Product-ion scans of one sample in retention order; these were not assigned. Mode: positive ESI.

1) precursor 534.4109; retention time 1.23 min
  88.0748 [12]
  131.0952 [3]
  307.1105 [15]
  337.1764 [8]
  417.1230 [18]
  435.0584 [12]
  435.1194 [24]
  463.3702 [6]
  475.2149 [6]
  475.2318 [48]
  481.3419 [6]
  499.3749 [100]
  517.1918 [76]
  517.3955 [40]

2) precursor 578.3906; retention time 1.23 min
  184.0733 [15]
  451.1642 [3]
  502.3280 [6]
  520.3402 [100]
  561.2760 [2]
  578.3928 [11]

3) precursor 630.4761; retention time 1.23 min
  100.1139 [4]
  133.0874 [4]
  177.1103 [3]
  184.0739 [13]
  221.1385 [2]
  279.2269 [3]
  309.1970 [3]
  459.2857 [20]
  518.7369 [2]
  570.2950 [12]
  571.3372 [2]
  572.3325 [35]
  613.4552 [9]
  630.4765 [100]

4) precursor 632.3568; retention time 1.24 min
  119.0849 [14]
  498.1439 [15]
  498.1785 [10]
  528.1497 [10]
  533.2498 [10]
  533.2621 [12]
  542.1554 [12]
  545.3412 [12]
  555.1570 [8]
  558.2974 [8]
  570.1675 [21]
  570.1941 [5]
  614.1677 [38]
  632.3539 [100]

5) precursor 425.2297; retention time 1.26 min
  85.0276 [19]
  133.0664 [100]
  159.1107 [13]
  159.1232 [13]
  291.1569 [72]

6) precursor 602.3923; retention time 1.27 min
  104.1073 [4]
  184.0732 [11]
  526.3327 [6]
  544.3395 [100]
  602.3904 [11]

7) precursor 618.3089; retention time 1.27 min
  104.1091 [3]
  296.0590 [1]
  319.1926 [8]
  443.1902 [2]
  455.1827 [2]
  455.1985 [3]
  499.2169 [4]
  502.2661 [6]
  545.1692 [1]
  557.1675 [1]
  558.2851 [16]
  559.1508 [1]
  559.1675 [5]
  618.3076 [100]

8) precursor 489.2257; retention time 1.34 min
  59.0633 [24]
  133.0641 [1]
  250.1163 [1]
  436.3909 [4]
  472.2711 [7]
  489.2224 [100]

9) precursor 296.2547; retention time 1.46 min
  84.0805 [3]
  86.0555 [2]
  100.1099 [10]
  149.0239 [87]
  150.0308 [15]
  166.0092 [15]
  184.0218 [23]
  196.1081 [13]
  213.1363 [7]
  254.1406 [8]
  268.2013 [16]
  279.1562 [8]
  296.2559 [100]

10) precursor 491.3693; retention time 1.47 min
  100.1162 [1]
  375.1162 [8]
  431.1555 [14]
  431.1824 [15]
  491.3656 [100]

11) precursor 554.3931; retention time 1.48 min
  104.1077 [2]
  184.0734 [23]
  478.3283 [7]
  496.3402 [100]
  554.3947 [13]

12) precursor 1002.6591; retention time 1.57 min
  104.1087 [1]
  184.0739 [1]
  459.2489 [1]
  478.3234 [1]
  496.3436 [10]
  510.3566 [1]
  518.3216 [5]
  534.3008 [1]
  754.9871 [1]
  991.6719 [23]
  992.6694 [2]
  999.6180 [1]
  1002.6576 [100]

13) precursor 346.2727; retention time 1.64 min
  98.9851 [31]
  115.1256 [5]
  174.9911 [20]
  176.9867 [8]
  194.0253 [4]
  196.0369 [6]
  212.0364 [7]
  214.0534 [8]
  250.9981 [20]
  253.0007 [25]
  284.0188 [7]
  302.0327 [14]
  329.0063 [100]
  346.2753 [52]

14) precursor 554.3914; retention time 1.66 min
  104.1081 [3]
  184.0729 [14]
  478.3296 [7]
  496.3409 [100]
  554.3933 [12]

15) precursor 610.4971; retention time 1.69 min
  184.0731 [24]
  279.2336 [15]
  389.3386 [12]
  435.3528 [10]
  447.2459 [10]
  521.4279 [7]
  522.3545 [24]
  523.3605 [96]
  539.4480 [8]
  550.2642 [14]
  557.4576 [61]
  575.4664 [100]
  593.4763 [67]
  610.5004 [23]

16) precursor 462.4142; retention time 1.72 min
  83.0844 [3]
  100.1130 [27]
  279.1094 [4]
  280.1113 [6]
  282.1773 [2]
  341.0124 [6]
  343.2040 [10]
  389.1235 [8]
  402.1619 [12]
  429.0920 [4]
  434.1663 [3]
  445.1935 [38]
  445.2232 [5]
  462.4175 [100]

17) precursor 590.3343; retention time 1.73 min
  100.1134 [5]
  165.0317 [3]
  183.0437 [10]
  229.0037 [34]
  379.1085 [13]
  435.1719 [100]
  491.2354 [34]
  590.3398 [62]

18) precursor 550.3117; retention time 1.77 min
  59.0615 [5]
  119.0825 [4]
  124.9995 [4]
  133.0596 [4]
  135.0860 [4]
  184.0730 [61]
  235.1633 [6]
  237.1622 [16]
  297.1254 [4]
  399.2146 [2]
  435.1787 [21]
  533.2637 [7]
  533.2881 [39]
  550.3043 [100]

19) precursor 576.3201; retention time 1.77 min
  100.1128 [15]
  147.0250 [3]
  165.0303 [5]
  183.0414 [11]
  184.0694 [4]
  229.0047 [29]
  379.0988 [8]
  421.2140 [3]
  435.1694 [97]
  477.2189 [88]
  516.1534 [3]
  520.3247 [3]
  520.3363 [4]
  576.3193 [100]

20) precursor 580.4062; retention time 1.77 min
  104.1077 [3]
  184.0739 [12]
  504.3485 [7]
  522.3570 [100]
  580.4099 [12]

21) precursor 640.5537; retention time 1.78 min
  83.0845 [2]
  100.1134 [28]
  127.1132 [2]
  281.2512 [3]
  317.2637 [2]
  355.2205 [1]
  523.4499 [2]
  541.4403 [4]
  577.4833 [7]
  580.3304 [2]
  580.3665 [2]
  580.3990 [2]
  623.4827 [2]
  640.5496 [100]

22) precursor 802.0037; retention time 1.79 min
  104.1084 [2]
  104.1133 [1]
  522.3607 [9]
  541.3353 [11]
  799.4180 [6]
  802.0079 [100]

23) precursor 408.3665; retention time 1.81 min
  149.0233 [82]
  151.0499 [5]
  195.1238 [35]
  326.2053 [15]
  363.3066 [71]
  391.3000 [33]
  391.3516 [24]
  408.3641 [100]

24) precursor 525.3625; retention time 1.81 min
  104.1090 [6]
  106.1087 [1]
  124.9976 [1]
  184.0758 [9]
  185.0774 [9]
  186.0770 [9]
  187.0805 [6]
  197.0717 [2]
  342.3033 [1]
  405.2023 [3]
  452.1660 [3]
  507.3303 [5]
  507.3529 [12]
  525.3645 [100]

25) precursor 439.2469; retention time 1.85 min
  129.0580 [3]
  133.0645 [3]
  135.0819 [5]
  145.0989 [2]
  159.1148 [3]
  161.1335 [2]
  207.0982 [5]
  263.1287 [9]
  305.1769 [4]
  319.1949 [100]
  379.2124 [16]
  439.2512 [41]

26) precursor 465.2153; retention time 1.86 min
  119.0863 [9]
  167.0569 [9]
  213.0562 [11]
  220.1283 [20]
  223.1503 [33]
  235.1506 [100]
  237.1672 [29]
  259.0127 [26]
  281.1066 [29]
  299.1124 [14]
  313.1262 [7]
  331.1478 [42]
  409.1054 [12]
  465.2203 [31]

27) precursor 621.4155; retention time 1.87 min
  100.1163 [2]
  184.0743 [2]
  213.0530 [3]
  259.0150 [5]
  322.2106 [1]
  341.1683 [1]
  341.1951 [1]
  465.1807 [9]
  466.1917 [13]
  517.1666 [1]
  521.2427 [4]
  522.2448 [7]
  522.3535 [21]
  621.4147 [100]

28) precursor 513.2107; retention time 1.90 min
  184.0785 [6]
  393.1837 [4]
  457.1493 [100]
  513.2122 [44]

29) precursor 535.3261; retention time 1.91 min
  104.1055 [3]
  119.0829 [4]
  476.2655 [15]
  492.3693 [15]
  518.2599 [100]
  518.2935 [5]
  535.3303 [71]

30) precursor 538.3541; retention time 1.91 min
  100.1131 [29]
  259.0123 [49]
  439.2363 [17]
  439.2547 [14]
  465.1767 [37]
  467.3832 [18]
  478.1861 [31]
  480.3501 [100]
  485.4041 [20]
  503.4062 [14]
  521.1853 [18]
  521.2535 [26]
  521.4260 [26]
  538.3526 [67]

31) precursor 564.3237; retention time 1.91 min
  100.1148 [17]
  119.0864 [2]
  220.1260 [5]
  223.1502 [4]
  235.1467 [36]
  237.1618 [9]
  331.1452 [24]
  340.2589 [3]
  413.2044 [6]
  435.1718 [3]
  465.1992 [4]
  465.2189 [11]
  506.3505 [3]
  564.3280 [100]

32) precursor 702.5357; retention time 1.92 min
  89.0574 [2]
  133.0852 [5]
  177.1078 [1]
  184.0767 [3]
  221.1427 [1]
  265.1645 [2]
  503.3085 [15]
  539.2077 [1]
  642.3106 [11]
  643.3770 [7]
  685.4698 [2]
  685.4984 [2]
  685.5214 [2]
  702.5374 [100]

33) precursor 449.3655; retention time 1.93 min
  201.1652 [5]
  279.2394 [18]
  403.3533 [64]
  413.3406 [100]
  431.3625 [36]

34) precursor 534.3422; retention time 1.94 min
  105.0715 [2]
  119.0871 [5]
  184.0678 [2]
  321.0289 [2]
  328.2996 [6]
  329.3003 [2]
  433.1402 [10]
  433.1602 [15]
  474.2657 [10]
  474.2800 [2]
  475.2719 [51]
  517.2603 [25]
  517.3183 [2]
  534.3461 [100]

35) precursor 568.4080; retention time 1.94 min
  104.1072 [3]
  184.0729 [15]
  492.3477 [7]
  510.3568 [100]
  568.4087 [11]

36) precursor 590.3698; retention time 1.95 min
  100.1129 [7]
  183.0415 [7]
  229.0026 [23]
  379.1097 [7]
  435.1708 [100]
  473.2622 [3]
  491.2346 [22]
  532.3480 [2]

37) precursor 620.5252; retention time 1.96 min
  88.0768 [2]
  100.1130 [7]
  132.1373 [2]
  184.0753 [6]
  213.0538 [12]
  259.0153 [18]
  409.1187 [4]
  409.1347 [2]
  465.1801 [100]
  504.2814 [6]
  521.2462 [17]
  533.2718 [2]
  561.3042 [2]
  620.5271 [19]

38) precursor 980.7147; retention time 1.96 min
  473.2624 [6]
  492.3451 [11]
  532.3390 [100]
  767.4644 [3]
  980.7033 [62]

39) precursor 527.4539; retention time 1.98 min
  89.0604 [20]
  90.0641 [4]
  133.0858 [35]
  134.0891 [11]
  177.1131 [14]
  178.1159 [7]
  221.1405 [4]
  222.1422 [4]
  283.1787 [5]
  327.2012 [91]
  328.2050 [100]
  454.1266 [8]
  510.1900 [33]
  510.4068 [33]

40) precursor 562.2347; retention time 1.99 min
  74.0956 [9]
  100.1140 [51]
  119.0872 [1]
  545.2700 [19]
  545.3040 [11]
  562.2362 [100]

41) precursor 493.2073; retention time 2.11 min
  213.1624 [2]
  215.1415 [5]
  223.0510 [11]
  241.0618 [3]
  271.2038 [8]
  279.1152 [17]
  321.0280 [13]
  335.1755 [22]
  377.0902 [32]
  433.1511 [100]

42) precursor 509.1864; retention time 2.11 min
  215.1422 [4]
  223.0540 [11]
  271.2111 [4]
  279.1157 [4]
  323.0326 [3]
  379.0829 [4]
  380.1076 [4]
  397.0678 [8]
  435.1685 [5]
  436.1589 [9]
  453.1242 [22]
  491.2356 [4]
  492.2294 [14]
  509.1852 [100]

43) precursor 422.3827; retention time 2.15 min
  149.0166 [16]
  195.1252 [6]
  198.0833 [5]
  296.1985 [6]
  321.1416 [6]
  362.1920 [6]
  362.2403 [28]
  377.3492 [28]
  422.3791 [100]

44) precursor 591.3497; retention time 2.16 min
  59.0617 [74]
  60.0666 [6]
  339.2397 [6]
  436.1761 [11]
  531.1678 [100]
  532.2847 [11]
  574.4581 [23]

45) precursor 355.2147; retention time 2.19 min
  295.1942 [100]
  355.2168 [10]

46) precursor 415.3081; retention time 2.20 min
  119.0872 [3]
  295.1945 [100]
  355.2151 [16]
  355.2548 [3]

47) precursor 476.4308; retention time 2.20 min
  83.0870 [3]
  98.9720 [3]
  100.1123 [21]
  295.1929 [40]
  296.1975 [78]
  296.2249 [3]
  355.2177 [8]
  355.2672 [6]
  356.2215 [19]
  356.2530 [7]
  416.2493 [3]
  416.2848 [8]
  459.2672 [5]
  476.4322 [100]

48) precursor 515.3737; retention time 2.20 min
  100.1141 [11]
  119.0845 [11]
  119.0933 [4]
  247.1683 [26]
  265.1775 [6]
  273.1834 [27]
  291.1592 [6]
  395.2419 [7]
  411.1746 [28]
  416.2226 [11]
  453.1905 [4]
  455.1838 [5]
  479.3035 [7]
  515.3673 [100]

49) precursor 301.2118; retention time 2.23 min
  146.0776 [2]
  180.9806 [14]
  301.2141 [100]

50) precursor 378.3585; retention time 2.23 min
  100.1137 [9]
  151.0960 [5]
  201.0419 [11]
  279.0912 [100]
  296.1892 [2]
  296.2050 [3]
  378.3560 [46]

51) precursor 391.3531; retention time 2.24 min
  59.0641 [6]
  113.1311 [7]
  149.0226 [100]
  167.0266 [6]
  279.1566 [11]
  391.3576 [55]

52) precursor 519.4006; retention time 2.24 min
  295.1939 [17]
  301.2166 [7]
  303.2409 [6]
  434.1544 [8]
  459.1977 [31]
  459.2470 [5]
  460.2477 [22]
  460.2657 [19]
  484.3522 [7]
  501.3840 [6]
  502.2134 [13]
  519.4025 [100]

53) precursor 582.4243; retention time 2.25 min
  184.0736 [15]
  506.3624 [7]
  524.3728 [100]
  582.4249 [12]

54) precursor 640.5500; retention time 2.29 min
  100.1128 [7]
  282.0134 [6]
  520.2749 [10]
  524.2668 [12]
  524.3616 [8]
  524.3828 [10]
  525.3785 [27]
  567.2228 [8]
  567.2429 [10]
  577.4933 [24]
  580.2665 [6]
  580.2916 [24]
  623.2599 [16]
  640.5538 [100]

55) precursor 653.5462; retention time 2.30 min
  59.0626 [17]
  100.1130 [2]
  123.0931 [5]
  133.0659 [1]
  184.0748 [14]
  185.0734 [1]
  524.3460 [1]
  524.3704 [8]
  525.3624 [12]
  580.2206 [6]
  636.2867 [12]
  651.3643 [2]
  653.5460 [100]

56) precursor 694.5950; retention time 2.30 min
  83.0843 [1]
  100.1126 [17]
  184.0779 [5]
  279.2309 [2]
  524.3395 [1]
  525.3735 [1]
  579.5375 [33]
  579.5800 [2]
  595.4970 [2]
  633.4372 [1]
  634.4451 [13]
  634.4680 [3]
  636.4441 [2]
  694.6031 [100]

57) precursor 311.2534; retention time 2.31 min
  112.9991 [9]
  166.0959 [2]
  212.1400 [7]
  276.1926 [8]
  294.1496 [8]
  294.1932 [8]
  311.2571 [100]

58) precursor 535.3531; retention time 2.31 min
  104.1063 [23]
  119.0886 [9]
  184.0764 [23]
  490.3295 [6]
  524.3500 [13]
  524.3692 [57]
  524.3868 [13]
  535.3497 [100]

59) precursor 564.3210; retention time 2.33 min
  100.1131 [4]
  220.1248 [8]
  223.1458 [5]
  225.0692 [3]
  235.1473 [42]
  237.1624 [5]
  251.1408 [2]
  313.1357 [3]
  331.1474 [49]
  465.2169 [9]
  505.2568 [5]
  505.2743 [2]
  547.4177 [3]
  564.3267 [100]

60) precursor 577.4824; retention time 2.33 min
  119.0869 [9]
  133.0670 [4]
  321.2101 [4]
  375.3661 [5]
  391.3502 [4]
  435.3408 [9]
  463.3794 [5]
  478.1950 [10]
  521.2579 [5]
  524.3658 [7]
  532.2781 [39]
  541.4609 [9]
  559.4765 [26]
  577.4790 [100]

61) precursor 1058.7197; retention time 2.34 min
  184.0725 [1]
  487.2788 [1]
  506.3680 [1]
  524.3685 [8]
  525.3734 [1]
  526.3844 [1]
  527.3850 [1]
  538.3625 [1]
  538.3845 [1]
  546.3501 [6]
  797.0483 [1]
  1047.7360 [22]
  1055.3110 [1]
  1058.7220 [100]

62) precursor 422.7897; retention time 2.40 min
  112.9908 [18]
  162.9483 [27]
  184.0762 [33]
  192.9566 [17]
  222.0264 [5]
  224.1033 [5]
  240.1054 [15]
  282.1596 [14]
  296.0612 [6]
  321.2131 [100]
  323.2129 [17]
  323.2296 [34]
  381.2248 [15]
  422.7927 [99]

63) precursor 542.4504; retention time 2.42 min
  89.0613 [3]
  133.0851 [5]
  134.0915 [3]
  221.1366 [3]
  327.2083 [4]
  328.2054 [22]
  329.2095 [14]
  471.4103 [3]
  482.1716 [3]
  483.2576 [4]
  489.4403 [3]
  525.1929 [3]
  525.4363 [9]
  542.4527 [100]

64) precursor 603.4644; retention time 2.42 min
  100.1131 [3]
  101.1115 [4]
  321.2100 [100]
  433.1541 [3]
  434.1587 [6]
  603.4677 [69]

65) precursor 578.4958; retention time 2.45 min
  100.1130 [10]
  119.0840 [2]
  184.0753 [3]
  413.1864 [4]
  479.3979 [2]
  504.3581 [1]
  517.1882 [4]
  522.3622 [5]
  533.2837 [12]
  542.4575 [2]
  560.4638 [4]
  560.4891 [3]
  576.6429 [2]
  578.4977 [100]

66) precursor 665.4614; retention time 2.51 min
  83.0840 [3]
  100.1132 [31]
  184.0729 [2]
  219.1752 [2]
  446.1566 [3]
  447.1439 [1]
  544.1901 [4]
  581.2462 [16]
  582.2493 [3]
  637.3044 [13]
  638.3091 [12]
  654.3378 [1]
  665.4648 [100]

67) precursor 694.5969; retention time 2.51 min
  83.0875 [1]
  100.1125 [18]
  184.0696 [5]
  279.2370 [2]
  579.5329 [46]
  634.3665 [2]
  634.4428 [22]
  634.4689 [2]
  677.5085 [2]
  694.5987 [100]

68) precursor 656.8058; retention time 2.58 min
  337.0253 [2]
  525.1807 [4]
  526.1788 [4]
  527.1882 [8]
  581.2447 [12]
  582.2470 [7]
  583.2490 [36]
  637.3059 [30]
  638.3106 [3]
  639.3121 [100]
  640.3159 [5]
  654.3315 [4]
  656.8120 [7]

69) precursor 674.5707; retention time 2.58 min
  83.0906 [2]
  100.1117 [16]
  161.1270 [4]
  184.0737 [6]
  309.1313 [3]
  323.1702 [2]
  489.2530 [10]
  545.3090 [3]
  545.3247 [3]
  575.3442 [11]
  614.1814 [15]
  614.4173 [12]
  614.4362 [8]
  674.5699 [100]

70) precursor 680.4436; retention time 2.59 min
  184.0731 [100]
  496.3400 [4]
  582.2516 [13]
  638.3102 [13]
  650.3281 [9]

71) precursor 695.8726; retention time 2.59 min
  59.0635 [11]
  100.1126 [9]
  337.0266 [3]
  525.1780 [10]
  526.1823 [3]
  580.5513 [4]
  581.2402 [35]
  582.2447 [25]
  637.3058 [100]
  638.3149 [64]
  654.3360 [19]
  655.3393 [27]
  657.2795 [4]
  695.8757 [4]

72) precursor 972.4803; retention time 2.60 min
  525.1811 [2]
  581.2446 [15]
  637.3064 [100]
  638.3085 [3]
  654.3330 [26]
  972.4804 [17]

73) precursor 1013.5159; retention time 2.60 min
  100.1127 [3]
  581.2441 [17]
  582.2431 [3]
  637.3067 [100]
  638.3060 [3]
  654.3366 [20]
  736.4107 [88]
  737.4103 [4]
  974.9364 [8]
  1013.5248 [29]

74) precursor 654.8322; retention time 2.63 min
  337.0240 [5]
  393.0861 [5]
  469.1173 [3]
  525.1802 [17]
  581.2430 [58]
  582.2468 [8]
  637.3052 [100]
  638.3106 [23]

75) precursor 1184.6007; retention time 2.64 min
  119.0861 [3]
  307.1168 [2]
  397.2011 [5]
  411.1800 [3]
  531.2746 [100]
  548.3005 [7]
  637.3036 [15]
  654.3328 [5]
  1184.5994 [48]

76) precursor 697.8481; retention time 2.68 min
  55.0568 [3]
  83.0841 [3]
  100.1122 [48]
  101.1188 [10]
  281.2483 [8]
  525.1849 [16]
  581.2407 [44]
  637.3102 [100]
  638.1476 [10]
  638.2824 [3]
  638.3036 [8]
  638.3356 [5]
  659.2911 [46]

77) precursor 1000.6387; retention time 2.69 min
  151.0963 [38]
  347.3193 [46]
  364.3434 [100]
  637.3207 [4]
  682.3651 [4]
  737.4153 [3]
  1000.6414 [14]

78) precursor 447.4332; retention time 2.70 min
  83.0891 [18]
  100.1138 [100]
  101.1139 [51]
  119.0826 [7]
  149.0143 [5]
  167.1473 [9]
  346.1814 [8]
  362.2070 [4]
  364.2473 [37]
  387.1925 [9]
  406.1872 [59]
  430.3376 [9]

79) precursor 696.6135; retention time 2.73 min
  59.0634 [4]
  83.0872 [1]
  100.1132 [16]
  281.2490 [3]
  299.2586 [1]
  317.2692 [2]
  380.3528 [1]
  579.5082 [2]
  581.5451 [2]
  636.3154 [1]
  636.3915 [2]
  636.4601 [7]
  637.3129 [2]
  696.6133 [100]

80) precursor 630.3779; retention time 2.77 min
  83.0869 [2]
  100.1133 [24]
  119.0860 [17]
  133.0651 [4]
  235.1497 [2]
  263.1287 [7]
  307.1188 [3]
  397.2016 [11]
  411.1816 [5]
  531.2758 [77]
  630.3803 [100]

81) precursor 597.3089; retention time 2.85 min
  59.0633 [17]
  299.2659 [4]
  317.2635 [2]
  404.3665 [4]
  455.1319 [9]
  455.1680 [2]
  537.2807 [2]
  544.3655 [2]
  544.4794 [4]
  561.4918 [2]
  562.4740 [1]
  562.5017 [4]
  579.4892 [3]
  597.3080 [100]

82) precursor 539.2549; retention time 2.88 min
  107.0484 [3]
  131.0862 [3]
  159.0805 [25]
  175.0163 [7]
  231.0779 [5]
  253.1245 [4]
  269.0024 [3]
  281.0577 [3]
  355.0705 [3]
  357.0782 [2]
  371.1036 [3]
  373.1063 [5]
  483.1900 [12]
  539.2568 [100]

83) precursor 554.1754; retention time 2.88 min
  73.0483 [3]
  207.0324 [13]
  223.0637 [30]
  266.9988 [25]
  281.0509 [28]
  297.0819 [7]
  341.0187 [3]
  355.0699 [76]
  371.1020 [100]
  445.1196 [3]
  519.1386 [5]
  537.1490 [8]
  554.1754 [25]

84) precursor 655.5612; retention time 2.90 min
  59.0629 [7]
  444.3451 [4]
  526.1833 [7]
  581.2429 [4]
  582.2432 [28]
  620.2903 [2]
  638.3082 [100]
  655.5629 [58]

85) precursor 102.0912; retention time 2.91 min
  57.0719 [2]
  58.0689 [9]
  60.0470 [89]
  60.0833 [17]
  61.0675 [3]
  74.0989 [9]
  102.0931 [100]

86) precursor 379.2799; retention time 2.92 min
  84.0819 [6]
  154.9356 [5]
  165.0582 [6]
  172.9400 [7]
  214.9566 [46]
  257.0043 [12]
  258.9438 [4]
  258.9619 [8]
  279.0979 [11]
  280.0866 [9]
  280.0993 [35]
  295.1929 [6]
  319.0083 [8]
  379.2821 [100]

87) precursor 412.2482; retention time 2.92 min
  83.0849 [6]
  91.0556 [2]
  100.1136 [93]
  133.0643 [7]
  134.0723 [2]
  412.2485 [100]

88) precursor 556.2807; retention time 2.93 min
  207.0338 [8]
  223.0639 [21]
  225.0621 [14]
  267.0010 [13]
  268.9984 [18]
  281.0526 [13]
  283.0503 [18]
  355.0729 [27]
  356.0698 [18]
  357.0694 [66]
  371.1020 [32]
  372.1046 [22]
  373.0997 [100]
  539.1484 [11]

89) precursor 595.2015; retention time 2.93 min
  59.0641 [35]
  59.0885 [2]
  559.4642 [5]
  577.4747 [5]
  577.5028 [3]
  578.4885 [20]
  595.2104 [100]

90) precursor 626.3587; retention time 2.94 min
  88.0778 [100]
  88.1118 [38]
  89.0825 [3]
  433.3706 [33]
  539.2476 [44]
  626.3667 [100]

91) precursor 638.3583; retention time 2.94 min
  83.0856 [2]
  100.1134 [100]
  101.1155 [10]
  483.1772 [4]
  539.2556 [8]
  582.2321 [2]
  636.2349 [2]
  638.3610 [35]

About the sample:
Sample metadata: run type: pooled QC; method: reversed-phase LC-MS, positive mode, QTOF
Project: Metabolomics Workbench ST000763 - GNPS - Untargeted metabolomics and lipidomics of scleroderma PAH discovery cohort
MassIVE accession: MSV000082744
